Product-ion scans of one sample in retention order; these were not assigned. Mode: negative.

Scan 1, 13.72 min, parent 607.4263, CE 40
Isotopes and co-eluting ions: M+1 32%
* 59.0139 | 100
* 70.8894 | 15
* 77.0895 | 16
* 160.8211 | 15
* 229.8056 | 19
* 302.3066 | 24
* 303.1847 | 22
* 499.4978 | 19
* 540.1906 | 21
* 547.4026 | 59

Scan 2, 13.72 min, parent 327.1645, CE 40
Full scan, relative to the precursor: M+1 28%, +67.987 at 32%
* 165.2092 | 8
* 185.9996 | 16
* 199.0072 | 37
* 235.0189 | 9
* 243.0873 | 8
* 302.2977 | 36
* 327.1637 | 100

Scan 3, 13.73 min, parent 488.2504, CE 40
* 73.0780 | 19
* 131.0145 | 39
* 302.2950 | 100
* 488.2511 | 61

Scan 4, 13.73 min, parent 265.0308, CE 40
* 56.0400 | 4
* 84.0041 | 5
* 96.9603 | 67
* 131.0144 | 16
* 133.0096 | 100
* 221.0248 | 21
* 265.0299 | 24

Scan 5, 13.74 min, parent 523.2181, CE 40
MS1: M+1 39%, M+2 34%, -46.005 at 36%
* 85.3348 | 40
* 110.7845 | 39
* 116.9292 | 47
* 165.6336 | 40
* 302.3072 | 100
* 505.2103 | 74

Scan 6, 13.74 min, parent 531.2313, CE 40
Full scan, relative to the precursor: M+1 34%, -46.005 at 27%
* 62.2910 | 87
* 135.2239 | 77
* 167.3195 | 84
* 182.2544 | 100
* 206.9051 | 85

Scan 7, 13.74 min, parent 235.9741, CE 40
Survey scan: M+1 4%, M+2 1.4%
* 59.0140 | 100
* 191.9844 | 9
* 235.9737 | 5

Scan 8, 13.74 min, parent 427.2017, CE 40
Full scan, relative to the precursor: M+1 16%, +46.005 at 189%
* 117.0527 | 13
* 154.9477 | 17
* 168.9639 | 51
* 182.9793 | 100
* 383.2014 | 15
* 395.1755 | 26
* 427.2006 | 22

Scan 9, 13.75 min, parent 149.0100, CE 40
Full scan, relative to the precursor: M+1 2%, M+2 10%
* 74.9909 | 28
* 93.0016 | 14
* 115.7300 | 4
* 149.0099 | 100

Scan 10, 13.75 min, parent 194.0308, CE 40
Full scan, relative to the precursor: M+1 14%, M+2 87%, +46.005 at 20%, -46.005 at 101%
* 82.0963 | 71
* 130.0177 | 100
* 131.0145 | 92
* 176.8962 | 85

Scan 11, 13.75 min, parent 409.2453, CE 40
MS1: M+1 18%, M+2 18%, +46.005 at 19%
* 59.0139 | 100
* 59.9512 | 31
* 95.0654 | 29
* 201.7855 | 29
* 297.3186 | 34
* 302.2768 | 62
* 302.3107 | 41

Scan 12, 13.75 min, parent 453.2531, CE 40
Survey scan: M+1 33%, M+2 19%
* 59.0140 | 71
* 73.0735 | 43
* 144.9041 | 44
* 204.8528 | 42
* 302.2755 | 100
* 313.3472 | 35
* 334.7639 | 37

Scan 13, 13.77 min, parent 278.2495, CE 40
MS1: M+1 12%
* 58.0299 | 100
* 132.0134 | 39
* 133.0099 | 70
* 142.9256 | 28
* 209.1614 | 19
* 212.9192 | 19
* 252.7153 | 18
* 278.2484 | 92

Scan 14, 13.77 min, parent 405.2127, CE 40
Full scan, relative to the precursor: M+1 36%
* 109.8479 | 37
* 172.9717 | 38
* 238.7715 | 35
* 302.2930 | 97
* 323.1862 | 41
* 351.1802 | 36
* 397.6585 | 48
* 405.2111 | 100

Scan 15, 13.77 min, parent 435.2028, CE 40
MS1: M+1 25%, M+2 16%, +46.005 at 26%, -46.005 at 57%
* 60.0610 | 39
* 66.9681 | 33
* 74.9175 | 37
* 104.1328 | 33
* 121.1227 | 35
* 262.3237 | 38
* 302.2854 | 62
* 409.4001 | 36
* 435.2028 | 100

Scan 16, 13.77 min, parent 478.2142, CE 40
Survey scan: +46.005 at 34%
* 78.9593 | 25
* 339.7039 | 21
* 355.8231 | 23
* 478.2162 | 100

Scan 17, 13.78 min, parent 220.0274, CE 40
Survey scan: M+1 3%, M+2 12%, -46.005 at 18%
* 87.0067 | 2
* 88.0060 | 3
* 89.0026 | 7
* 117.9287 | 2
* 118.9269 | 2
* 143.9253 | 6
* 176.0214 | 2
* 202.0165 | 2
* 202.8513 | 3
* 220.0273 | 100

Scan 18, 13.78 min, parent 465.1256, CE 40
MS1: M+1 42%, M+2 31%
* 71.0742 | 17
* 111.1506 | 18
* 116.9290 | 83
* 251.9221 | 36
* 278.7323 | 18
* 302.2680 | 37
* 302.3105 | 57
* 421.1171 | 39
* 465.1246 | 100

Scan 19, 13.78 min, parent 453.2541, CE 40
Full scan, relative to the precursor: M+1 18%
* 50.2567 | 27
* 59.0140 | 100
* 68.9907 | 24
* 90.2129 | 29
* 110.8154 | 33
* 302.3040 | 36

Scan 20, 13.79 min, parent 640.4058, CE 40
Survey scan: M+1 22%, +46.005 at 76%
* 213.8097 | 44
* 302.3026 | 100
* 360.4027 | 46
* 487.4305 | 42
* 607.0780 | 45
* 640.4073 | 71

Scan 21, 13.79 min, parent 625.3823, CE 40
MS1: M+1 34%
* 54.9849 | 7
* 156.9704 | 8
* 302.3080 | 8
* 363.1491 | 32
* 381.1598 | 100
* 625.3810 | 29

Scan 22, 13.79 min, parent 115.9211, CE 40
* 99.9261 | 39
* 115.9210 | 100

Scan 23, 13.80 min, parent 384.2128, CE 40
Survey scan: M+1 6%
* 58.0497 | 7
* 59.0141 | 100
* 60.0173 | 14
* 64.9412 | 5
* 169.9169 | 6
* 302.3080 | 13
* 306.8382 | 6
* 324.1931 | 8
* 340.1843 | 6

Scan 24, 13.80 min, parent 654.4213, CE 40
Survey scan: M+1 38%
* 70.0303 | 13
* 107.0172 | 13
* 191.7970 | 13
* 237.1357 | 18
* 302.2881 | 28
* 539.3936 | 17
* 639.1818 | 14
* 654.4195 | 100

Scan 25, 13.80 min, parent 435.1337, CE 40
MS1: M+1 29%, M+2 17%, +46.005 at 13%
* 236.8615 | 36
* 237.8703 | 34
* 259.1816 | 36
* 435.1317 | 100

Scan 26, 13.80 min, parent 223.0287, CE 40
* 74.9908 | 12
* 80.9768 | 9
* 89.0028 | 10
* 149.1428 | 9
* 179.0093 | 10
* 223.0272 | 100

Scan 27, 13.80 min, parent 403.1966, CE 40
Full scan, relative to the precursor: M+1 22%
* 68.0444 | 14
* 93.0040 | 17
* 156.9446 | 28
* 298.1760 | 16
* 303.1818 | 24
* 321.1915 | 100

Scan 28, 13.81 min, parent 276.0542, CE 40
* 121.0054 | 13
* 130.0180 | 88
* 131.0139 | 100
* 142.9254 | 23
* 143.9259 | 19
* 144.0334 | 23
* 145.0304 | 40
* 232.0471 | 21
* 261.8634 | 21
* 276.0542 | 62

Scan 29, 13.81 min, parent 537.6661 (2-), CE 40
* 78.9594 | 100
* 91.8237 | 7
* 96.9700 | 11
* 134.0473 | 32
* 159.9427 | 9
* 259.7234 | 10
* 273.6240 | 7
* 302.2818 | 14
* 421.8983 | 8
* 521.3443 | 7

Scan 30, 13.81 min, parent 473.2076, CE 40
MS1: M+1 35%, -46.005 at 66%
* 64.9179 | 74
* 85.9114 | 75
* 229.7876 | 89
* 255.7936 | 100

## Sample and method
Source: Mus musculus
Instrument: Thermo Q Exactive HF hybrid Orbitrap
Study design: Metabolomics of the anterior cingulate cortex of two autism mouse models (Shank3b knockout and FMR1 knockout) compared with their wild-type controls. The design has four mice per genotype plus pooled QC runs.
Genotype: Shank3b knockout
Material: anterior cingulate cortex
Sample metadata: sample source: Anterior Cingulate Cortex; treatment: KO; chromatography: Reversed phase; Thermo Hypersil GOLD aQ (100 x 2.1mm,1.9um)
Study: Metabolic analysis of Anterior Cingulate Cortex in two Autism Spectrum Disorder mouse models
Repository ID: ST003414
